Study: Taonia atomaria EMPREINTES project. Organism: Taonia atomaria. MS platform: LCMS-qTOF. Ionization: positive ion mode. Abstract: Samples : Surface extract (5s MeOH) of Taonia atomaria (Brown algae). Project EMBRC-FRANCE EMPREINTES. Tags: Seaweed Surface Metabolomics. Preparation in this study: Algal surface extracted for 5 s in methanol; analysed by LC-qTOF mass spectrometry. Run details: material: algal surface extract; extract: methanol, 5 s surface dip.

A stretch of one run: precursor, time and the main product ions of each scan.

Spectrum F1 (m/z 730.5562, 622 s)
{(133.090 327)  (184.078 562)  (406.335 1000)  (428.342 415)  (446.354 458)  (502.362 417)  (625.497 260)}

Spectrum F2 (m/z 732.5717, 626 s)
{(406.337 34)  (428.344 35)  (446.354 38)  (504.378 22)  (730.586 1000)}

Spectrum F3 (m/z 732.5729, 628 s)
{(406.336 60)  (428.342 51)  (446.353 68)  (730.585 1000)}

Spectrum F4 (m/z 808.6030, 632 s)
{(184.079 42)  (504.378 58)  (522.388 46)  (806.626 1000)}

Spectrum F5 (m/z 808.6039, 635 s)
{(144.105 42)  (164.013 62)  (184.078 105)  (313.278 39)  (504.375 165)  (505.380 48)  (522.388 116)  (665.471 51)  (703.550 40)  (806.626 1000)}

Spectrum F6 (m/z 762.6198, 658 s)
{(311.263 48)  (333.247 22)  (393.304 82)  (621.504 44)  (759.623 31)  (760.636 1000)}

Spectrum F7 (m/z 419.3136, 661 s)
{(57.066 359)  (71.084 528)  (72.088 51)  (85.102 220)  (89.061 21)  (123.120 23)  (149.027 1000)  (150.031 88)  (167.038 110)  (378.339 46)}

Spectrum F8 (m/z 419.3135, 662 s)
{(57.066 296)  (71.084 531)  (85.101 247)  (89.061 24)  (149.028 1000)  (150.031 58)  (167.039 89)  (378.340 38)}

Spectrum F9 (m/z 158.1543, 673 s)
{(46.059 27)  (55.013 43)  (58.061 1000)  (60.041 36)  (81.070 70)  (83.050 29)  (85.065 166)  (99.046 151)  (102.130 167)  (123.120 103)}

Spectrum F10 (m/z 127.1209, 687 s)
{(46.059 147)  (55.050 396)  (57.066 183)  (69.068 229)  (72.079 1000)  (82.064 70)  (84.080 42)  (85.077 179)  (88.078 65)  (98.099 85)  (108.082 51)}

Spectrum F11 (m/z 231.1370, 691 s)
{(57.066 125)  (71.085 41)  (81.069 25)  (91.055 189)  (105.071 31)  (117.073 149)  (129.073 36)  (131.089 1000)  (132.092 119)  (145.105 250)  (157.069 116)  (161.063 43)  (171.085 63)  (175.080 584)  (189.095 84)  (229.145 24)}

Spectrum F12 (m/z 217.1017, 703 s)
{(67.052 29)  (177.109 21)  (215.131 1000)}

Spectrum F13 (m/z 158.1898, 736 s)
{(46.058 103)  (55.013 108)  (58.061 1000)  (59.065 40)  (81.069 61)  (83.049 25)  (84.081 21)  (85.065 166)  (99.046 478)  (100.113 53)  (102.129 472)  (123.120 158)}

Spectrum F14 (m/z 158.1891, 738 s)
{(46.059 117)  (55.013 139)  (57.066 348)  (58.061 1000)  (59.065 51)  (81.070 85)  (85.065 168)  (95.087 26)  (99.046 470)  (100.049 40)  (100.114 38)  (102.130 545)  (123.120 106)}

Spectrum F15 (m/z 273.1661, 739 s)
{(57.065 30)  (74.094 24)  (83.084 34)  (101.061 24)  (106.067 234)  (109.068 39)  (167.077 348)  (180.086 1000)  (183.100 22)  (195.096 29)  (235.137 33)  (240.237 46)  (247.124 50)  (271.157 639)}

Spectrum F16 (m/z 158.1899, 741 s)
{(46.059 87)  (55.014 115)  (58.062 1000)  (59.065 23)  (67.053 31)  (81.070 66)  (85.065 127)  (99.046 442)  (100.049 20)  (100.114 40)  (102.093 49)  (102.130 442)  (103.134 25)  (123.119 109)  (140.149 21)}

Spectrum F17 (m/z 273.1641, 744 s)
{(74.095 25)  (91.054 34)  (95.087 24)  (106.069 67)  (139.080 26)  (166.073 21)  (167.077 398)  (180.085 1000)  (181.093 347)  (182.099 60)  (184.081 53)  (195.148 20)  (247.128 38)  (258.120 77)  (271.157 616)}

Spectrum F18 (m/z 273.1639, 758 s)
{(46.059 27)  (59.045 29)  (73.065 25)  (84.052 23)  (92.058 25)  (106.069 55)  (133.065 31)  (154.068 40)  (159.120 27)  (167.078 417)  (177.155 53)  (180.086 1000)  (215.134 46)  (235.136 49)  (258.120 35)  (259.122 34)  (271.156 748)}

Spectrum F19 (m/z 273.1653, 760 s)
{(57.066 74)  (71.084 38)  (74.096 30)  (89.060 41)  (95.086 38)  (106.069 37)  (121.103 39)  (123.120 24)  (134.072 27)  (141.038 27)  (159.159 22)  (167.077 447)  (180.085 1000)  (181.093 241)  (182.096 71)  (195.144 33)  (201.167 28)  (215.095 24)  (219.123 22)  (235.136 26)  (240.243 42)  (271.158 587)}

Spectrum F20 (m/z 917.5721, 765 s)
{(257.141 53)  (259.156 62)  (503.251 52)  (521.266 65)  (552.288 80)  (565.255 40)  (579.270 258)  (580.274 128)  (581.282 24)  (606.264 30)  (607.268 206)  (608.274 79)  (621.285 163)  (638.289 94)  (639.297 1000)  (640.300 408)  (799.580 42)  (858.597 31)  (885.597 203)  (886.599 111)  (887.600 51)  (899.613 27)}

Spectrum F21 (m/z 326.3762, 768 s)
{(57.066 63)  (59.046 66)  (184.211 112)  (186.226 1000)  (187.229 102)}

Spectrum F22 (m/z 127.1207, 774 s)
{(46.059 135)  (55.050 489)  (57.066 206)  (60.041 143)  (69.068 173)  (72.079 1000)  (81.070 22)  (82.066 77)  (86.096 29)  (99.094 84)  (100.112 31)}

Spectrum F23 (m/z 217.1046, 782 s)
{(215.131 1000)}

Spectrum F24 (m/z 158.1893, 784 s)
{(46.059 72)  (55.013 153)  (58.061 1000)  (59.045 26)  (59.065 44)  (67.052 28)  (72.079 21)  (81.070 54)  (85.065 192)  (99.046 520)  (100.114 66)  (102.130 670)  (103.134 42)  (123.121 128)  (140.148 28)}

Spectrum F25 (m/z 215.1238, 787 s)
{(46.059 717)  (57.066 979)  (74.060 287)  (83.050 516)  (98.985 240)  (123.119 308)  (133.104 186)  (144.142 330)  (157.090 240)  (172.175 889)  (173.179 362)  (197.100 229)  (213.114 1000)}

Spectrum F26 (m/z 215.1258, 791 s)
{(46.058 217)  (58.061 1000)  (71.084 454)  (81.069 560)  (84.046 188)  (90.063 331)  (102.093 214)  (116.110 179)  (152.075 179)  (159.097 155)  (172.173 669)  (199.142 252)  (213.115 748)}

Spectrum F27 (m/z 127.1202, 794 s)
{(46.059 78)  (55.050 371)  (57.066 262)  (69.068 154)  (71.059 40)  (72.079 1000)  (82.065 73)  (86.097 21)  (100.077 28)}

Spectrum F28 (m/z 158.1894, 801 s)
{(46.059 78)  (55.013 112)  (57.066 455)  (58.061 1000)  (59.046 25)  (59.065 33)  (67.053 23)  (81.070 77)  (83.085 21)  (85.065 167)  (99.046 409)  (100.114 77)  (102.130 575)  (123.120 144)}

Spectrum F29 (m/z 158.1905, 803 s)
{(46.059 68)  (55.014 117)  (57.066 477)  (58.061 1000)  (67.052 23)  (81.070 71)  (85.065 215)  (99.046 473)  (100.114 61)  (102.130 643)  (103.133 28)  (123.120 127)}

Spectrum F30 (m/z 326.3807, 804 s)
{(57.066 9)  (59.046 10)  (98.986 9)  (184.210 14)  (186.227 106)  (326.384 1000)}

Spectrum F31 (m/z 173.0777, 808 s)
{(56.046 119)  (57.066 385)  (67.052 51)  (74.059 250)  (83.049 64)  (114.130 88)  (128.137 43)  (130.163 1000)  (132.990 59)  (148.980 47)  (171.099 62)}

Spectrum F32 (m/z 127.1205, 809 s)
{(46.059 47)  (55.050 491)  (57.066 362)  (58.062 111)  (60.041 221)  (69.068 202)  (71.059 26)  (72.079 1000)  (73.083 45)  (82.064 65)  (83.086 28)  (86.096 48)  (99.093 66)  (108.083 48)}

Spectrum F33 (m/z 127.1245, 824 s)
{(46.060 70)  (54.029 62)  (55.050 596)  (57.066 238)  (60.041 183)  (69.068 158)  (72.079 1000)  (74.096 31)  (82.065 51)  (86.098 44)  (100.078 41)  (108.084 43)  (127.127 222)}

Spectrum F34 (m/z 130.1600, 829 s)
{(57.066 1000)  (59.057 78)  (60.041 89)  (69.068 120)  (72.079 65)  (73.081 22)  (74.095 353)  (100.077 21)  (128.112 82)  (130.163 917)}

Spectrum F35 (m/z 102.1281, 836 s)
{(46.059 202)  (55.050 207)  (57.066 549)  (58.062 363)  (59.057 343)  (60.042 107)  (72.079 214)  (74.095 319)  (83.085 28)  (100.114 231)  (102.130 1000)}

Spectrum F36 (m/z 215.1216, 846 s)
{(46.059 375)  (58.061 1000)  (70.064 256)  (74.060 296)  (83.048 282)  (90.063 304)  (91.067 172)  (95.087 296)  (123.118 198)  (172.174 596)  (176.079 182)  (213.115 844)  (213.165 227)}

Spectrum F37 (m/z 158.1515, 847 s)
{(46.059 81)  (55.014 78)  (57.066 299)  (58.061 1000)  (59.065 21)  (67.052 25)  (81.069 39)  (83.049 26)  (85.065 133)  (99.046 743)  (100.049 31)  (100.114 51)  (102.130 628)  (103.133 26)  (123.120 144)  (140.147 33)  (156.142 25)  (156.179 48)}

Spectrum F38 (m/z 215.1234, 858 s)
{(46.059 466)  (58.062 808)  (71.048 144)  (72.078 134)  (74.059 534)  (83.050 192)  (85.104 210)  (92.058 146)  (139.115 194)  (157.095 157)  (158.158 159)  (172.174 400)  (213.114 1000)}

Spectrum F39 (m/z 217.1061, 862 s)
{(215.131 1000)  (215.263 29)  (217.110 974)}

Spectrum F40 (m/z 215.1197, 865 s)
{(57.066 1000)  (70.064 253)  (83.048 171)  (99.083 189)  (123.120 300)  (154.138 119)  (172.173 707)  (213.114 803)}

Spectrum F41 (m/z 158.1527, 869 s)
{(46.059 58)  (55.014 75)  (57.066 291)  (58.061 1000)  (59.065 33)  (81.070 33)  (83.049 25)  (85.065 148)  (99.046 759)  (100.049 35)  (100.114 45)  (102.130 600)  (103.134 23)  (123.120 159)  (140.148 27)  (156.179 35)}

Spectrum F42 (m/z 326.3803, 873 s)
{(57.066 11)  (59.046 9)  (98.986 6)  (184.211 15)  (186.227 102)  (326.383 1000)}

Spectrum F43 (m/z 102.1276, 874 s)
{(46.059 155)  (55.050 162)  (57.066 431)  (59.057 286)  (60.041 70)  (70.063 11)  (74.095 329)  (98.986 13)  (100.114 173)  (102.130 1000)}

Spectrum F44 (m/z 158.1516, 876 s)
{(55.014 74)  (57.066 253)  (58.061 1000)  (59.065 40)  (67.052 21)  (81.070 43)  (85.065 180)  (99.046 735)  (100.050 35)  (100.114 54)  (102.130 622)  (103.133 35)  (123.120 130)  (156.143 25)  (156.179 32)}

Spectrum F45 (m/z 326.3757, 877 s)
{(57.066 73)  (59.046 90)  (71.084 48)  (85.102 49)  (98.986 71)  (184.211 129)  (186.227 1000)}

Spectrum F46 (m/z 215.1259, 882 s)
{(46.058 379)  (57.065 826)  (81.070 712)  (88.078 211)  (99.046 159)  (123.120 429)  (154.127 178)  (172.138 182)  (172.173 590)  (213.116 1000)}

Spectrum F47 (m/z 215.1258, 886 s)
{(46.059 397)  (57.066 1000)  (71.084 414)  (74.059 589)  (83.049 306)  (90.066 171)  (151.943 139)  (172.175 535)  (213.114 718)}

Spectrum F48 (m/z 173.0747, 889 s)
{(55.050 29)  (57.066 160)  (72.080 233)  (74.059 191)  (83.049 60)  (85.103 27)  (86.097 49)  (93.072 24)  (96.083 32)  (113.063 43)  (114.130 61)  (123.121 32)  (127.115 22)  (130.163 1000)  (131.165 66)  (148.984 46)  (171.155 36)}

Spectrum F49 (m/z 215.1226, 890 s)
{(46.059 547)  (58.062 1000)  (70.063 292)  (74.058 267)  (81.068 364)  (123.119 290)  (159.099 209)  (172.174 516)  (213.116 671)}

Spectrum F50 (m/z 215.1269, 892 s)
{(46.058 28)  (58.062 45)  (71.083 19)  (81.070 22)  (85.103 8)  (96.082 6)  (123.120 16)  (172.177 16)  (213.117 19)  (213.150 6)  (215.130 1000)}

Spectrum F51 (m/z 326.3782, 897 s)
{(57.066 133)  (59.046 71)  (71.084 64)  (98.986 62)  (184.211 105)  (186.226 1000)}

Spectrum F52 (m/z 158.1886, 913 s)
{(46.059 85)  (55.014 119)  (57.066 320)  (58.062 1000)  (59.065 26)  (81.070 78)  (85.065 159)  (99.046 407)  (100.114 52)  (102.130 505)  (103.133 21)  (123.120 114)}

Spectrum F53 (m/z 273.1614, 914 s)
{(57.066 59)  (72.081 38)  (83.049 24)  (95.089 22)  (106.067 103)  (167.078 461)  (173.084 31)  (180.086 1000)  (195.098 54)  (200.205 23)  (213.169 32)  (247.131 49)  (258.119 26)  (271.194 730)}

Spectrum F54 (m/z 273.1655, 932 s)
{(106.067 128)  (167.077 263)  (180.086 1000)  (181.091 341)  (271.157 622)}

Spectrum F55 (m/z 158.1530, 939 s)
{(46.059 37)  (55.014 50)  (57.066 243)  (58.062 1000)  (59.065 31)  (67.052 27)  (81.070 86)  (85.065 203)  (99.046 169)  (102.130 227)  (123.120 146)}

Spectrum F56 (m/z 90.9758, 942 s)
{(45.027 83)  (55.050 1000)  (56.054 57)  (71.951 27)  (72.079 110)  (73.064 759)  (74.067 37)}

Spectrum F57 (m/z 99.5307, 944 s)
{(55.050 45)  (56.961 512)  (57.041 23)  (59.057 125)  (60.041 1000)  (74.974 26)  (83.086 21)  (97.030 35)}

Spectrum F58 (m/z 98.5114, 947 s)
{(53.033 29)  (55.050 120)  (56.961 1000)  (57.065 26)  (59.046 491)  (60.041 719)  (70.063 50)  (71.058 56)  (78.996 87)  (81.070 35)  (83.085 36)  (92.987 51)  (97.009 422)}

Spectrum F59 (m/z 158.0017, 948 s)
{(56.961 279)  (57.066 53)  (58.061 506)  (62.999 49)  (72.985 40)  (78.996 97)  (85.065 56)  (97.009 1000)  (102.130 43)  (105.041 51)  (106.994 349)  (108.961 42)  (113.039 46)  (113.967 62)  (115.966 48)  (116.979 175)  (120.027 56)  (123.121 40)  (125.006 418)  (131.978 63)  (133.978 45)  (140.955 52)}

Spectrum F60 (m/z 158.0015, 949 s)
{(56.961 253)  (57.066 57)  (58.062 429)  (62.999 62)  (72.985 71)  (78.996 98)  (85.065 82)  (97.009 1000)  (97.993 38)  (105.041 39)  (106.994 400)  (113.039 44)  (113.966 56)  (115.967 54)  (116.979 208)  (120.027 58)  (125.006 453)  (126.973 32)  (131.978 76)  (133.979 43)  (143.018 32)  (148.023 32)}

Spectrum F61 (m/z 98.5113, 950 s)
{(53.035 44)  (55.050 197)  (56.961 739)  (59.046 389)  (60.041 727)  (70.063 53)  (78.997 90)  (83.086 37)  (97.010 1000)}

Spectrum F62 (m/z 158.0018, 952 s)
{(56.961 275)  (57.066 62)  (58.061 422)  (60.041 33)  (62.999 42)  (72.985 36)  (78.997 104)  (85.065 46)  (97.009 1000)  (102.130 37)  (105.040 69)  (106.994 344)  (113.039 39)  (115.967 48)  (116.979 173)  (120.027 64)  (122.044 37)  (125.006 542)  (131.978 49)  (133.979 46)  (140.954 40)  (148.023 36)}

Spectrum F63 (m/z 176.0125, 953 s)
{(60.983 21)  (62.999 72)  (72.985 43)  (78.997 355)  (88.982 33)  (97.009 1000)  (106.994 826)  (116.979 404)  (125.006 422)  (130.012 54)  (134.991 35)  (148.023 51)  (153.002 29)  (158.007 26)}
